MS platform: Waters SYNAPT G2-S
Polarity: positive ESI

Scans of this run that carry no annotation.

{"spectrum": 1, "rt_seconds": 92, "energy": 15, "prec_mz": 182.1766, "ions": [[51.047,9],[57.934,10],[69.026,9],[98.961,9],[98.968,27],[122.073,11],[123.082,12],[168.059,11],[177.061,11],[182.176,100]]}

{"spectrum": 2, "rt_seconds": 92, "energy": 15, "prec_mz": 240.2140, "ions": [[77.033,24],[93.061,20],[97.058,24],[98.970,36],[139.075,22],[140.129,25],[140.957,21],[161.085,34],[170.085,28],[181.155,36],[184.106,33],[201.102,21],[207.090,28],[240.213,100]]}

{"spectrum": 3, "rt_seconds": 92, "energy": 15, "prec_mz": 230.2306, "ions": [[104.042,69],[132.045,46],[132.068,26],[147.070,51],[148.099,30],[155.105,100],[158.084,25],[162.068,23],[186.055,29],[213.095,31],[214.082,32],[215.037,95]]}

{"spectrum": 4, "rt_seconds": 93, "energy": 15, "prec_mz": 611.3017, "ions": [[178.821,9],[181.192,13],[184.085,19],[243.097,21],[261.107,49],[262.108,11],[264.042,13],[281.027,9],[356.877,8],[513.332,100],[514.330,19],[514.344,15],[515.325,9],[604.562,10]]}

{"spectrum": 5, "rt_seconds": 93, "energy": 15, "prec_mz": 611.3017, "ions": [[102.030,10],[146.881,8],[261.106,57],[262.108,6],[355.042,7],[359.068,7],[413.192,6],[495.325,7],[513.331,100],[514.339,41],[516.324,8],[516.337,14],[598.903,6],[611.297,23]]}

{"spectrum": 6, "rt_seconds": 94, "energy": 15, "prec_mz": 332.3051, "ions": [[91.048,71],[112.152,64],[118.058,47],[136.084,55],[183.019,52],[203.191,51],[216.257,62],[237.302,97],[240.248,97],[246.018,45],[254.887,47],[295.227,53],[325.814,46],[332.302,100]]}

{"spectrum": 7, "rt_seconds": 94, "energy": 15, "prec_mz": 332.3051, "ions": [[91.048,24],[133.055,13],[153.908,11],[163.093,14],[171.065,11],[179.125,13],[183.024,26],[206.881,20],[240.251,64],[262.072,16],[290.979,17],[316.981,11],[332.304,100],[332.310,51]]}

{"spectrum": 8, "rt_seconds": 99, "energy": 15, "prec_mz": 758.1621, "ions": [[147.055,21],[221.067,19],[281.029,100],[282.030,35],[283.025,21],[326.941,22],[340.993,39],[341.994,11],[342.990,10],[348.732,9],[355.039,45],[429.056,18],[504.065,11],[758.162,16]]}

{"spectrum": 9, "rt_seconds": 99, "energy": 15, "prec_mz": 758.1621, "ions": [[147.055,22],[207.021,16],[221.067,36],[281.021,15],[281.029,100],[282.030,27],[283.028,14],[326.940,21],[340.986,34],[355.044,20],[356.040,17],[357.036,21],[503.070,12],[758.165,44]]}

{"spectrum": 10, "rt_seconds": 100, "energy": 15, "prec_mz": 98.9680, "ions": [[58.034,38],[66.883,100],[72.897,33],[78.925,33],[85.024,53]]}

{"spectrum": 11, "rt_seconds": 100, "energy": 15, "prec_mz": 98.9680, "ions": [[61.543,89],[73.521,39],[79.388,45],[85.734,100],[86.261,50]]}

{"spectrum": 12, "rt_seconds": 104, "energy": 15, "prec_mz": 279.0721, "ions": [[94.043,37],[106.979,20],[117.011,14],[131.982,13],[170.788,18],[173.039,44],[183.022,15],[189.073,19],[190.117,15],[201.031,90],[202.031,32],[218.854,14],[273.763,14],[279.072,100]]}

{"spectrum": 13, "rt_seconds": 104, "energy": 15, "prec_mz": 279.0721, "ions": [[95.053,7],[102.960,5],[109.054,5],[117.049,7],[118.141,9],[140.958,5],[155.066,6],[171.023,6],[182.993,17],[201.030,100],[202.032,13],[251.118,10],[263.094,8],[279.072,38]]}

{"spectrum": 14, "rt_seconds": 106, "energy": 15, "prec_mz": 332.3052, "ions": [[84.035,25],[91.048,100],[119.976,36],[135.969,26],[159.061,29],[167.874,29],[182.870,26],[216.810,34],[240.254,74],[241.253,38],[260.203,28],[268.883,56],[280.257,36],[332.309,85]]}

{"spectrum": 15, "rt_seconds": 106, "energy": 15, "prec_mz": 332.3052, "ions": [[80.885,13],[91.046,29],[91.050,20],[117.066,20],[119.947,16],[151.100,13],[152.954,23],[171.962,23],[207.975,16],[220.034,20],[240.251,50],[247.729,17],[260.190,27],[332.306,100]]}

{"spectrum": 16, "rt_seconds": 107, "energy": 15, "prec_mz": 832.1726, "ions": [[177.042,14],[207.018,11],[221.069,35],[266.976,28],[266.984,22],[281.029,55],[282.023,11],[340.989,15],[355.043,100],[356.043,21],[415.004,14],[416.008,9],[446.761,10],[832.175,40]]}

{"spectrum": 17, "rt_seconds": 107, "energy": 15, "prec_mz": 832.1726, "ions": [[73.040,11],[221.067,20],[266.979,12],[281.028,50],[282.028,18],[326.940,10],[340.990,23],[355.041,100],[356.046,14],[415.004,11],[429.058,12],[581.645,8],[832.164,11],[832.178,24]]}

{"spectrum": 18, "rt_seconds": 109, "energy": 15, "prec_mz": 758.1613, "ions": [[147.055,41],[207.016,21],[221.067,58],[266.983,14],[281.030,100],[282.030,41],[283.026,19],[340.992,88],[341.987,14],[355.040,18],[355.048,25],[402.851,21],[503.073,17],[758.158,20]]}

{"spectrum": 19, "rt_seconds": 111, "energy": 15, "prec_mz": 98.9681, "ions": [[65.036,100],[70.966,20],[80.982,19]]}

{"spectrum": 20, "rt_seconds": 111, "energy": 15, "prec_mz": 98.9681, "ions": [[87.950,100]]}

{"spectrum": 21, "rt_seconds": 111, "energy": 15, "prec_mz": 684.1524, "ions": [[147.053,37],[207.014,42],[221.068,56],[266.978,62],[283.029,23],[324.958,24],[340.992,100],[341.995,24],[342.990,28],[355.042,32],[400.953,26],[429.054,45],[470.411,26],[684.153,34]]}

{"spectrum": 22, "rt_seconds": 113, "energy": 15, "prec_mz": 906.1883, "ions": [[207.015,18],[221.065,16],[281.026,35],[281.034,15],[282.030,15],[326.941,17],[340.991,100],[341.992,22],[355.044,78],[356.044,14],[400.952,16],[429.055,98],[430.059,18],[906.187,51]]}

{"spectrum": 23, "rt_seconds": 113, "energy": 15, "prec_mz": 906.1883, "ions": [[147.055,36],[221.068,60],[266.979,30],[281.025,50],[281.031,36],[340.985,51],[340.993,73],[341.992,29],[355.041,72],[356.047,25],[357.043,36],[429.054,100],[430.054,25],[906.186,27]]}

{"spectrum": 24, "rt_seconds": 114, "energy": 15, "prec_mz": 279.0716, "ions": [[52.935,5],[60.080,5],[94.998,5],[95.053,7],[98.055,6],[128.053,5],[134.061,6],[134.073,8],[173.039,7],[201.031,100],[202.032,12],[202.042,6],[228.020,5],[279.069,45]]}

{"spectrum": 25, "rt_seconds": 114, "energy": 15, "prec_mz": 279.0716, "ions": [[94.998,10],[108.049,9],[140.960,10],[148.026,9],[149.010,14],[178.117,28],[183.021,17],[201.032,100],[202.036,14],[219.040,19],[229.079,12],[264.996,9],[265.076,10],[279.074,20]]}

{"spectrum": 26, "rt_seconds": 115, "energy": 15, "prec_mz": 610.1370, "ions": [[73.041,19],[147.055,20],[221.068,55],[222.065,16],[223.075,18],[266.977,63],[281.031,21],[282.028,22],[355.043,100],[356.045,41],[357.042,26],[400.952,20],[469.994,16],[610.138,27]]}

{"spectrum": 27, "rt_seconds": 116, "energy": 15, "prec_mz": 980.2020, "ions": [[207.017,38],[221.065,43],[266.978,33],[268.976,13],[281.031,100],[283.028,16],[340.992,70],[341.992,30],[355.040,38],[415.007,13],[429.056,74],[430.056,17],[503.068,33],[980.199,67]]}

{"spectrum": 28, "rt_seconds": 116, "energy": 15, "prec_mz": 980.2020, "ions": [[207.016,31],[221.066,44],[266.982,21],[281.030,100],[282.031,25],[283.029,14],[340.991,46],[355.042,66],[401.949,14],[414.999,14],[429.051,35],[431.052,15],[503.064,49],[980.200,75]]}

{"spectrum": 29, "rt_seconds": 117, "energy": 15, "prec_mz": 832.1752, "ions": [[147.054,22],[207.017,16],[221.066,44],[266.975,14],[266.982,22],[281.030,58],[282.029,14],[340.993,33],[355.042,100],[356.038,26],[356.046,25],[402.955,14],[415.003,17],[832.176,35]]}

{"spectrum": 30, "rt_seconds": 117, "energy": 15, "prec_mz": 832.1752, "ions": [[73.041,11],[207.019,13],[221.063,16],[221.068,30],[281.031,43],[282.033,13],[283.027,12],[340.991,12],[355.042,100],[356.041,19],[356.049,16],[415.004,13],[832.163,18],[832.182,16]]}

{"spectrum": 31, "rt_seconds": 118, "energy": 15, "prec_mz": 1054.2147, "ions": [[73.043,19],[207.021,23],[221.067,45],[266.979,21],[281.030,79],[295.080,24],[340.987,49],[340.994,19],[355.042,100],[429.054,38],[430.058,17],[744.227,15],[1054.208,17],[1054.226,24]]}

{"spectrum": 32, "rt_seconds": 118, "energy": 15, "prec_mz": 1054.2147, "ions": [[207.017,29],[221.067,53],[222.071,14],[281.030,71],[282.026,12],[282.033,13],[283.027,14],[295.080,12],[340.994,29],[355.041,100],[356.044,25],[429.056,38],[503.071,21],[1054.220,43]]}

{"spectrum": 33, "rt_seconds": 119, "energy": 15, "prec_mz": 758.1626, "ions": [[147.055,23],[207.015,20],[221.067,18],[266.978,10],[281.029,100],[282.029,25],[283.025,16],[340.992,48],[341.990,14],[355.043,15],[415.004,28],[429.060,9],[503.066,13],[758.160,34]]}

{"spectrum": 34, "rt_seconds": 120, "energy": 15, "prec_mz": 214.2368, "ions": [[56.069,52],[69.020,56],[71.900,50],[80.066,52],[88.934,63],[89.956,60],[90.917,71],[98.041,56],[139.047,60],[148.104,63],[185.199,66],[185.799,53],[202.184,53],[214.235,100]]}

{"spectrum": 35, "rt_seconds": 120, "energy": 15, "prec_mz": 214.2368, "ions": [[60.043,16],[107.861,41],[116.923,19],[190.848,21],[196.251,53],[202.057,26],[202.997,19],[214.236,100]]}

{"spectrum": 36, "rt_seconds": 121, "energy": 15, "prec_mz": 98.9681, "ions": [[52.004,52],[53.000,42],[56.934,36],[63.956,81],[68.909,36],[70.035,62],[87.982,36],[89.027,38],[91.017,100],[94.883,79]]}

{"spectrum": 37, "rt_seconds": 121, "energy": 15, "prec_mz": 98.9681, "ions": [[52.235,37],[57.742,100],[72.413,31],[89.219,26]]}

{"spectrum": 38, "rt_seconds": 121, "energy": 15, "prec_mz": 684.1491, "ions": [[147.055,34],[207.016,57],[221.067,37],[281.028,40],[340.985,33],[340.993,100],[341.992,37],[342.991,30],[355.040,38],[356.044,19],[400.952,20],[429.057,48],[430.056,43],[684.149,34]]}

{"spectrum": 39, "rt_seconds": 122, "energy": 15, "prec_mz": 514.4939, "ions": [[91.048,6],[226.235,4],[240.251,31],[254.075,6],[281.031,3],[294.019,4],[320.125,4],[347.128,5],[404.015,5],[422.438,51],[423.424,5],[423.439,11],[431.457,4],[514.495,100]]}

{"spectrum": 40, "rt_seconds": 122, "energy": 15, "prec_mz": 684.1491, "ions": [[207.017,33],[221.067,25],[266.979,27],[281.031,19],[324.966,13],[340.992,100],[341.991,28],[355.043,34],[356.045,24],[400.954,15],[429.055,63],[430.057,21],[431.057,15],[684.153,23]]}

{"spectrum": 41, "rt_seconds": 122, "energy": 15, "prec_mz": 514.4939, "ions": [[91.047,9],[202.101,4],[212.223,3],[226.232,6],[240.247,21],[241.259,4],[307.112,4],[345.108,3],[422.439,45],[423.445,13],[423.457,4],[465.080,7],[466.422,3],[514.493,100]]}

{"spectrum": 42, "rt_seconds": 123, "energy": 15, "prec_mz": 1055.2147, "ions": [[207.016,29],[221.063,25],[221.068,35],[266.980,20],[281.027,93],[282.026,18],[340.995,35],[355.044,100],[356.047,19],[357.039,27],[429.057,16],[430.047,15],[603.991,15],[1055.204,31]]}

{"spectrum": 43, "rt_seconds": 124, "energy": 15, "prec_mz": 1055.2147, "ions": [[73.041,22],[207.016,17],[221.067,79],[223.065,20],[281.033,100],[340.994,23],[342.992,16],[355.036,47],[355.044,85],[356.043,50],[357.038,23],[429.056,31],[430.060,16],[1055.223,52]]}

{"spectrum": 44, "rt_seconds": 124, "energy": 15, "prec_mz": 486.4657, "ions": [[83.093,4],[212.222,7],[213.232,6],[240.246,8],[279.787,4],[319.785,4],[324.804,4],[349.106,5],[376.851,5],[394.408,53],[395.402,4],[395.412,13],[396.421,5],[486.465,100]]}

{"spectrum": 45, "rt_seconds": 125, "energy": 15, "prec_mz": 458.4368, "ions": [[91.048,5],[121.057,3],[212.220,16],[212.226,5],[213.214,2],[213.221,3],[320.008,2],[366.380,35],[367.385,15],[397.474,3],[400.175,3],[426.268,2],[427.451,3],[458.434,100]]}

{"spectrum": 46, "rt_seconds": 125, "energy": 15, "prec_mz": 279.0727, "ions": [[128.052,11],[154.064,11],[161.085,7],[171.020,10],[173.036,9],[180.069,13],[183.024,9],[194.084,13],[201.031,100],[219.088,12],[251.023,15],[252.072,9],[263.193,14],[279.072,12]]}

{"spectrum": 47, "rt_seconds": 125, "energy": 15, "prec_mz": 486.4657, "ions": [[91.047,3],[185.014,2],[212.220,10],[240.239,3],[240.251,15],[254.954,4],[273.773,2],[309.936,2],[321.135,2],[394.410,37],[395.413,30],[396.419,4],[400.954,2],[486.466,100]]}

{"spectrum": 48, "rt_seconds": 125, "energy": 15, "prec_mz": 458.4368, "ions": [[58.059,2],[58.062,3],[114.886,2],[212.222,21],[256.075,4],[359.322,2],[366.377,36],[366.386,19],[367.088,3],[367.105,2],[367.377,7],[367.385,18],[384.389,3],[458.437,100]]}

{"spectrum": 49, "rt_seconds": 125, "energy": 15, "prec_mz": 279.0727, "ions": [[94.997,5],[119.039,9],[122.993,4],[152.089,6],[153.055,5],[167.141,6],[173.042,11],[181.008,5],[183.023,10],[201.031,100],[202.032,8],[210.211,7],[241.081,12],[279.074,22]]}

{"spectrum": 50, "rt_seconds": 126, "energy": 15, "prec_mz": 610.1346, "ions": [[73.041,12],[221.066,23],[222.066,19],[266.977,63],[267.976,13],[268.974,18],[281.029,20],[282.029,15],[282.041,10],[326.944,15],[355.042,100],[356.041,13],[357.045,10],[400.953,14]]}

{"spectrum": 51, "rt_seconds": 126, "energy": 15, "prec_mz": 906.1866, "ions": [[207.015,25],[207.021,18],[221.066,42],[266.975,21],[266.981,23],[281.027,32],[281.035,18],[340.992,54],[342.991,18],[355.041,100],[356.040,24],[429.054,70],[430.060,20],[906.188,25]]}

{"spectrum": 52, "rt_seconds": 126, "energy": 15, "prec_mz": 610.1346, "ions": [[73.045,13],[147.053,24],[221.063,14],[221.069,17],[266.979,64],[267.978,20],[281.030,22],[355.044,100],[356.037,19],[356.044,47],[357.040,27],[400.954,14],[401.952,10],[478.912,12]]}

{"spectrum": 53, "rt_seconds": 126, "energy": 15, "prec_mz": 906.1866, "ions": [[147.055,40],[207.018,22],[221.067,48],[281.027,83],[282.028,24],[340.993,86],[341.990,24],[341.999,25],[355.042,89],[356.042,25],[357.034,28],[429.055,100],[430.056,22],[906.178,47]]}

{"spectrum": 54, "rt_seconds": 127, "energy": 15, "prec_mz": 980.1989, "ions": [[147.057,22],[207.016,59],[221.068,97],[281.029,98],[282.031,33],[340.993,60],[341.988,41],[355.042,100],[356.043,44],[415.005,23],[429.054,96],[430.056,32],[503.065,32],[980.197,64]]}

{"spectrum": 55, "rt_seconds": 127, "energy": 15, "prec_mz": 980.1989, "ions": [[147.055,29],[221.066,49],[221.071,31],[281.028,88],[281.035,30],[340.990,79],[341.989,23],[342.989,30],[355.043,81],[356.045,26],[429.056,75],[430.051,48],[505.061,25],[980.202,100]]}

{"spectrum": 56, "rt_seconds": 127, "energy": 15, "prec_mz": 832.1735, "ions": [[147.053,21],[174.885,13],[221.067,37],[222.071,11],[266.978,16],[281.029,77],[282.031,20],[283.026,12],[340.994,16],[355.042,100],[356.043,16],[357.036,15],[832.168,13],[832.184,17]]}

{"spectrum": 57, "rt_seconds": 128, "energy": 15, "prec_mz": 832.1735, "ions": [[73.041,16],[207.015,15],[221.067,36],[266.978,39],[281.031,70],[282.030,20],[283.028,11],[340.989,32],[355.041,100],[355.048,56],[356.043,46],[357.040,21],[832.166,11],[832.185,12]]}

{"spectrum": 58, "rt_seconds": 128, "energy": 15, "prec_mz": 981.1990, "ions": [[147.054,51],[207.015,57],[221.067,86],[281.025,81],[281.032,59],[282.030,44],[340.993,68],[355.039,45],[429.056,100],[430.054,43],[503.074,48],[505.070,37],[981.191,62],[981.208,36]]}

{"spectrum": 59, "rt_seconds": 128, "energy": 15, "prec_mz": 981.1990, "ions": [[147.054,23],[207.019,53],[221.065,75],[266.978,30],[281.029,100],[282.029,54],[325.702,24],[340.993,43],[355.037,45],[355.046,38],[415.003,22],[429.057,55],[430.057,34],[981.197,37]]}

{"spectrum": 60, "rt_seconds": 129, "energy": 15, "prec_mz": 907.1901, "ions": [[207.015,33],[221.066,62],[266.977,21],[281.028,86],[340.990,93],[341.992,28],[355.042,72],[356.044,34],[357.044,23],[429.056,100],[430.052,31],[431.052,26],[907.177,38],[907.197,30]]}

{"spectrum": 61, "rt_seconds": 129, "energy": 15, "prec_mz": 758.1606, "ions": [[147.054,33],[148.056,9],[207.017,20],[221.067,29],[266.979,12],[281.029,100],[282.028,25],[340.989,38],[341.992,16],[355.039,15],[415.002,11],[429.055,19],[503.066,13],[758.162,31]]}

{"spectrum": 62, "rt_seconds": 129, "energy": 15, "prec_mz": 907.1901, "ions": [[147.056,27],[207.012,21],[221.067,51],[266.981,31],[281.031,83],[340.991,100],[341.991,45],[342.992,19],[355.042,90],[356.042,79],[357.039,22],[429.055,65],[430.054,31],[907.196,31]]}

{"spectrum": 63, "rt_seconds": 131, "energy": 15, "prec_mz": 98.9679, "ions": [[51.036,92],[54.935,98],[63.012,66],[66.010,44],[66.062,36],[73.018,100],[81.088,44],[93.952,24]]}

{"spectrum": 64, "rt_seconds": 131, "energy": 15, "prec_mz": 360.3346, "ions": [[83.045,8],[91.045,8],[91.050,8],[92.049,5],[112.888,8],[119.075,6],[133.891,5],[225.990,6],[268.281,36],[269.281,9],[272.074,7],[317.151,6],[341.986,6],[360.333,100]]}

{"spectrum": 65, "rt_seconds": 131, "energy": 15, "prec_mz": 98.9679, "ions": [[67.692,94],[81.762,100]]}

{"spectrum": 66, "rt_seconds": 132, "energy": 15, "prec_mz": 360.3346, "ions": [[91.046,11],[91.050,6],[110.074,5],[122.089,6],[149.086,8],[195.100,6],[211.127,9],[234.875,4],[268.280,71],[269.280,10],[303.088,7],[346.121,9],[347.289,5],[360.334,100]]}

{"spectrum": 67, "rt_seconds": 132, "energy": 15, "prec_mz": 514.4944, "ions": [[58.061,2],[63.976,2],[91.045,2],[153.036,1],[240.244,4],[240.251,23],[241.254,6],[268.281,1],[304.696,2],[422.440,50],[423.440,13],[423.447,4],[424.444,5],[514.494,100]]}

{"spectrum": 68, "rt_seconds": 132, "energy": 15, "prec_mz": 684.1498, "ions": [[147.055,35],[207.015,35],[221.068,58],[266.978,22],[281.028,33],[340.991,100],[341.990,50],[342.989,34],[355.043,37],[400.950,22],[429.054,52],[430.051,22],[431.050,17],[684.151,45]]}

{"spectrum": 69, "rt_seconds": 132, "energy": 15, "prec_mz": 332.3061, "ions": [[91.047,43],[99.972,16],[105.060,22],[108.073,20],[170.083,14],[173.083,25],[199.077,17],[210.859,18],[229.754,18],[231.851,20],[240.251,100],[242.262,15],[332.303,50],[332.310,91]]}

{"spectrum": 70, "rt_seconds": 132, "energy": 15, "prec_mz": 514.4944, "ions": [[58.061,2],[91.047,3],[212.224,2],[226.233,1],[240.250,26],[241.250,2],[241.258,2],[268.282,2],[422.437,37],[422.446,12],[422.946,1],[423.446,9],[424.441,2],[514.495,100]]}

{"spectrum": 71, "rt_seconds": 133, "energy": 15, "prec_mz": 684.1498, "ions": [[147.056,17],[207.016,35],[221.067,62],[266.978,30],[281.031,25],[340.990,100],[341.993,46],[355.043,37],[356.044,15],[400.949,15],[401.951,13],[429.055,56],[431.056,18],[684.152,22]]}

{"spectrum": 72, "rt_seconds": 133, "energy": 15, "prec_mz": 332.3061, "ions": [[91.048,42],[136.091,6],[139.084,6],[170.035,9],[175.041,6],[178.020,7],[185.058,8],[208.860,4],[240.250,64],[241.254,16],[247.050,4],[280.099,7],[314.121,4],[332.306,100]]}

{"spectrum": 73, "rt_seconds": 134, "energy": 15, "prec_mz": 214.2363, "ions": [[55.989,54],[65.083,32],[84.058,46],[89.896,36],[98.980,36],[111.058,87],[140.123,66],[140.950,44],[146.064,66],[151.932,71],[198.914,70],[201.037,36],[212.171,70],[214.236,100]]}

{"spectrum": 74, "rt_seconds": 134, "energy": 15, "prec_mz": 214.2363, "ions": [[67.020,13],[127.088,14],[148.066,19],[151.076,10],[184.019,13],[188.080,11],[197.066,24],[200.086,21],[214.239,100]]}

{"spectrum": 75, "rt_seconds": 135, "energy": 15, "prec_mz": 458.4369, "ions": [[91.047,5],[96.124,2],[192.968,2],[198.206,5],[212.221,36],[213.225,3],[310.978,2],[336.688,2],[366.383,61],[367.382,15],[368.392,2],[371.052,2],[386.759,2],[458.436,100]]}

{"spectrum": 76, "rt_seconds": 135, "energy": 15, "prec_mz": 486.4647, "ions": [[58.061,4],[91.049,2],[212.221,9],[213.227,4],[226.233,3],[240.250,12],[240.259,4],[241.251,2],[284.254,2],[289.782,3],[394.409,61],[395.407,6],[395.416,12],[486.464,100]]}

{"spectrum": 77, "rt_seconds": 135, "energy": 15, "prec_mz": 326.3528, "ions": [[82.059,3],[124.063,6],[154.065,4],[166.066,3],[180.132,6],[186.210,5],[186.960,10],[187.017,7],[187.209,11],[187.214,6],[187.958,7],[191.960,4],[233.015,3],[326.353,100]]}

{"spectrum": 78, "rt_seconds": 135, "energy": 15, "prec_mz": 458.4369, "ions": [[58.061,2],[91.049,3],[198.208,3],[212.221,28],[213.221,3],[213.226,3],[299.109,1],[357.107,1],[366.381,45],[366.726,1],[367.225,2],[367.387,14],[420.665,1],[458.436,100]]}

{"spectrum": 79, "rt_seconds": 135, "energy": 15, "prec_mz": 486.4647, "ions": [[91.050,3],[153.823,6],[212.222,13],[213.224,2],[226.232,3],[240.250,15],[241.252,4],[318.288,2],[394.410,62],[395.407,4],[395.414,14],[396.419,3],[426.138,2],[486.465,100]]}

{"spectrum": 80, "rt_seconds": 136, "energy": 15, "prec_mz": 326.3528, "ions": [[57.065,5],[139.996,12],[152.052,3],[184.191,7],[186.202,6],[186.208,30],[187.206,5],[187.211,5],[188.106,4],[226.964,4],[228.096,7],[240.109,5],[250.946,6],[326.353,100]]}

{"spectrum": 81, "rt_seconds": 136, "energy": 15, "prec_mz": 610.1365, "ions": [[147.052,10],[207.018,8],[221.068,30],[222.068,13],[266.977,36],[267.979,19],[268.974,13],[281.030,21],[355.043,100],[356.041,17],[357.041,8],[357.050,10],[400.954,13],[610.135,16]]}

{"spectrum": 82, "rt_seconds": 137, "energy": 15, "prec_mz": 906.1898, "ions": [[147.057,12],[207.017,14],[221.066,54],[266.980,19],[281.028,43],[282.027,15],[340.986,40],[340.995,21],[355.043,100],[356.040,15],[357.041,15],[429.056,50],[430.057,34],[906.188,42]]}

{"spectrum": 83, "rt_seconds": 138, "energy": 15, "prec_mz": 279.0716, "ions": [[94.998,22],[128.052,7],[152.048,8],[154.064,6],[158.965,7],[173.039,18],[184.024,8],[184.084,9],[186.048,8],[201.031,100],[202.034,10],[221.184,9],[246.229,6],[279.073,64]]}

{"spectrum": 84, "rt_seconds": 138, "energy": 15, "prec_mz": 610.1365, "ions": [[73.040,21],[221.068,16],[266.978,52],[267.977,12],[281.029,21],[282.030,11],[283.026,14],[326.942,22],[355.041,100],[356.035,16],[356.045,34],[357.045,11],[400.949,17],[610.134,15]]}

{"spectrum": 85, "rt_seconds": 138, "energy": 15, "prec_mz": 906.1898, "ions": [[73.041,15],[147.054,32],[207.017,22],[221.066,33],[281.030,71],[340.991,86],[341.990,21],[355.041,100],[357.037,17],[400.954,15],[429.055,45],[430.060,29],[431.055,17],[906.195,50]]}

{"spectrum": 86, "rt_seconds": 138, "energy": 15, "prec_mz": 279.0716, "ions": [[95.055,10],[108.059,8],[128.055,11],[129.061,22],[173.037,36],[174.035,7],[174.043,15],[189.073,9],[199.085,7],[201.030,100],[202.034,56],[219.039,7],[248.969,8],[279.073,76]]}

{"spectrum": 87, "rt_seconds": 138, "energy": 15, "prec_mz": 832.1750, "ions": [[147.055,15],[207.017,14],[221.067,37],[222.069,12],[266.978,17],[281.029,69],[282.027,19],[326.937,11],[340.991,26],[355.042,100],[356.043,34],[357.038,13],[429.058,13],[832.182,14]]}

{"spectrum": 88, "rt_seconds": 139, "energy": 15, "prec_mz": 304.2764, "ions": [[82.962,8],[91.048,37],[92.050,7],[95.054,11],[116.922,9],[184.818,5],[186.960,17],[200.841,9],[212.220,94],[213.226,11],[242.134,5],[289.116,9],[294.339,5],[304.275,100]]}

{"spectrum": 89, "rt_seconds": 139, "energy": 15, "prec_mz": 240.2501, "ions": [[103.047,4],[107.076,12],[116.920,5],[126.035,4],[138.091,7],[158.965,10],[182.933,7],[183.162,10],[210.123,9],[211.758,8],[225.087,5],[228.948,5],[236.058,7],[240.250,100]]}

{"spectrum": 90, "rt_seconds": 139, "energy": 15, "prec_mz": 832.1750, "ions": [[73.041,10],[147.055,11],[207.016,11],[221.068,44],[266.978,19],[281.027,44],[282.031,29],[326.939,9],[355.043,100],[356.044,47],[357.039,25],[415.001,8],[429.057,15],[832.169,27]]}

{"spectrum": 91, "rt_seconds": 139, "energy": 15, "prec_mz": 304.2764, "ions": [[91.048,34],[92.050,7],[121.077,4],[178.952,4],[206.996,4],[212.223,41],[213.221,7],[213.227,4],[242.210,4],[248.969,4],[265.995,4],[266.984,5],[268.956,6],[304.277,100]]}
